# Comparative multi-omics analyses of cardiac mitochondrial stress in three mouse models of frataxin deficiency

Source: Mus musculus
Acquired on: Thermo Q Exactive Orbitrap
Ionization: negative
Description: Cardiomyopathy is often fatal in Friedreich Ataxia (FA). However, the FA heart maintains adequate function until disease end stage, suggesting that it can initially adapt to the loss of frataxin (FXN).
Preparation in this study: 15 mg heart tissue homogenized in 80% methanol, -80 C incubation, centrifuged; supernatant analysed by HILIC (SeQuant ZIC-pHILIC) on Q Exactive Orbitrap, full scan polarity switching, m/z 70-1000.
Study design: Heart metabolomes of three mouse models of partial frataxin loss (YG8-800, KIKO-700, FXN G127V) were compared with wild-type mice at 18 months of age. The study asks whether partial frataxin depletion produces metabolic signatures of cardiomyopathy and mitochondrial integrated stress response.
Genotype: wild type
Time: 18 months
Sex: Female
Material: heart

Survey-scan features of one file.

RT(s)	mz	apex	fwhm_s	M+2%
858	119.025	2.5e4	12	-
858	187.061	1.9e4	13	-
859	97.029	2.6e4	284	-
859	114.003	2.5e4	286	-
859	299.006	2.1e4	25	-
859	169.025	1.9e4	50	-
859	137.044	1.9e4	26	-
859	195.041	1.9e4	51	-
859	175.025	1.8e4	14	-
859	112.982	1.8e4	46	-
860	395.088	3.6e4	17	-
860	272.883	2.9e4	32	-
860	183.066	1.9e4	12	-
862	247.057	1.4e5	12	-
862	114.936	7.8e4	17	-
862	229.046	3.8e4	13	-
862	208.947	2.2e4	6	-
863	210.972	5.1e4	14	-
863	546.075	3.8e4	16	-
863	186.965	3.7e4	14	-
863	132.995	2.7e4	13	-
863	457.050	2.2e4	7	-
863	213.150	1.9e4	208	-
864	288.950	3.1e4	12	-
864	351.057	2.1e4	7	-
864	144.981	2.0e4	238	-
864	83.014	1.5e4	16	-
866	388.008	5.1e4	16	-
866	208.937	3.1e4	13	-
866	213.026	1.8e4	30	-
866	195.066	1.7e4	10	-
867	744.083	7.8e4	18	-
867	168.981	4.4e4	26	-
867	304.982	3.5e4	9	-
867	135.056	2.4e4	204	-
867	239.140	2.1e4	14	-
867	157.025	1.9e4	29	-
867	106.023	1.9e4	90	-
868	282.953	4.9e4	16	-
868	266.900	3.6e4	13	-
868	187.025	2.9e4	16	-
868	252.915	2.6e4	16	-
868	148.015	2.5e4	253	-
868	213.067	1.8e4	57	-
868	160.061	1.8e4	26	-
868	191.046	1.7e4	5	-
868	177.092	1.6e4	46	-
868	185.057	1.5e4	19	-
869	166.975	1.5e5	14	-
869	114.936	8.7e4	9	-
869	177.047	3.0e4	250	-
869	197.885	2.8e4	14	-
869	119.025	2.3e4	9	-
869	128.040	2.1e4	23	-
869	119.039	2.1e4	21	-
869	146.036	1.7e4	5	-
869	186.041	1.7e4	21	-
871	182.509	1.5e5	17	-
871	288.987	4.2e4	16	-
871	176.926	3.2e4	13	-
871	205.025	1.8e4	30	-
871	117.015	1.5e4	27	-
872	463.993	5.2e4	14	-
872	116.043	3.4e4	122	-
872	485.975	2.2e4	12	-
872	320.977	2.0e4	10	-
873	196.931	8.0e4	12	-
873	195.927	7.1e4	13	-
873	200.945	3.9e4	22	-
873	218.905	3.4e4	13	-
873	97.959	2.6e4	16	-
873	314.877	2.3e4	9	-
873	174.019	1.7e4	56	-
875	302.966	1.2e5	14	-
875	216.919	1.2e5	22	-
875	433.983	6.8e4	13	-
875	178.963	4.7e4	18	-
875	118.942	4.0e4	20	-
875	336.858	4.0e4	10	-
875	254.904	2.9e4	16	-
875	238.891	2.7e4	12	-
875	259.839	2.6e4	8	-
875	114.030	2.6e4	13	-
875	198.077	2.1e4	47	-
875	157.033	1.8e4	7	-
875	187.015	1.5e4	40	-
876	442.017	1.0e5	21	-
876	232.010	6.3e4	20	-
876	270.925	3.6e4	20	-
876	455.964	3.5e4	10	-
876	176.917	3.2e4	12	-
876	254.949	2.8e4	20	-
876	160.025	2.2e4	14	-
876	132.900	1.9e4	46	-
876	169.098	1.6e4	16	-
876	170.997	1.6e4	14	-
877	604.070	6.8e4	16	-
877	390.525	4.9e4	16	-
877	354.061	3.6e4	29	-
877	218.944	3.0e4	13	-
877	119.024	1.7e4	24	-
877	200.961	1.6e4	16	-
877	138.039	1.5e4	20	-
879	174.937	1.4e5	18	-
879	336.868	3.9e4	16	-
879	314.896	3.3e4	25	-
879	238.901	3.0e4	22	-
879	336.878	2.1e4	22	-
879	314.886	1.8e4	14	-
879	183.102	1.7e4	50	-
879	163.999	1.6e4	57	-
879	275.017	1.6e4	17	-
880	131.082	1.0e5	20	-
880	167.504	5.8e4	16	-
880	357.998	4.7e4	22	-
880	103.004	4.5e4	35	-
880	338.012	2.8e4	13	-
880	114.030	2.2e4	11	-
880	181.938	2.2e4	9	-
880	312.894	1.6e4	8	-
881	254.982	1.2e5	21	-
881	150.001	3.3e4	14	-
881	108.997	2.1e4	254	-
881	112.990	1.8e4	17	-
883	230.997	5.6e4	16	-
883	298.024	2.9e4	18	-
883	171.030	2.2e4	245	-
883	205.072	1.6e4	80	-
884	195.906	4.5e4	18	-
884	343.050	4.1e4	20	-
885	272.883	3.0e4	13	-
886	159.114	1.3e5	22	-
886	325.071	4.2e4	11	-
886	336.887	2.4e4	14	-
886	207.066	1.6e4	34	-
886	143.054	1.5e4	25	-
888	687.106	2.2e4	14	-
889	314.906	3.0e4	24	-
889	388.009	2.5e4	14	-
889	192.958	1.5e4	20	-
890	191.010	4.3e4	8	-
890	118.969	1.9e4	21	-
890	185.155	1.7e4	22	-
890	166.054	1.6e4	17	-
892	216.928	8.8e4	92	-
892	149.989	1.5e4	11	-
893	298.931	2.3e4	63	-
893	114.030	2.2e4	8	-
893	276.941	1.5e4	9	-
894	183.066	1.9e4	181	-
894	181.091	1.5e4	8	-
896	174.992	6.2e4	252	-
896	130.042	5.2e4	17	-
896	128.038	3.7e4	9	-
896	109.008	2.6e4	18	-
897	125.900	2.3e4	94	-
897	119.025	2.2e4	37	-
897	199.134	2.1e4	238	-
897	112.990	1.8e4	20	-
897	194.988	1.7e4	29	-
897	189.040	1.6e4	10	-
897	238.981	1.6e4	14	-
897	284.268	1.5e4	17	-
898	114.936	7.9e4	26	-
898	191.027	7.1e4	22	-
898	150.001	3.3e4	50	-
898	290.945	2.5e4	22	-
898	177.055	1.7e4	56	-
900	458.948	2.1e4	33	-
900	128.040	1.7e4	33	-
900	185.057	1.6e4	34	-
900	209.057	1.6e4	12	-
900	197.082	1.5e4	18	-
901	217.016	6.3e4	20	-
901	293.997	5.4e4	23	-
901	135.031	4.9e4	38	-
901	130.042	4.6e4	5	-
901	121.041	3.1e4	25	-
901	405.028	2.2e4	9	-
901	243.062	2.2e4	155	-
901	273.022	1.9e4	20	-
901	157.033	1.8e4	27	-
902	273.010	8.1e4	17	-
902	310.978	6.7e4	20	-
902	360.971	4.6e4	51	-
902	230.151	4.3e4	22	-
902	332.960	3.9e4	21	-
902	288.988	3.8e4	17	-
902	232.988	3.2e4	22	-
902	312.955	3.0e4	18	-
902	310.965	2.9e4	21	-
902	114.030	2.9e4	35	-
902	202.026	2.7e4	224	-
902	175.051	2.7e4	333	-
902	244.985	1.9e4	81	-
902	206.046	1.7e4	68	-
902	128.072	1.6e4	13	-
902	213.067	1.5e4	16	-
903	213.002	6.3e4	21	-
903	372.970	2.9e4	25	-
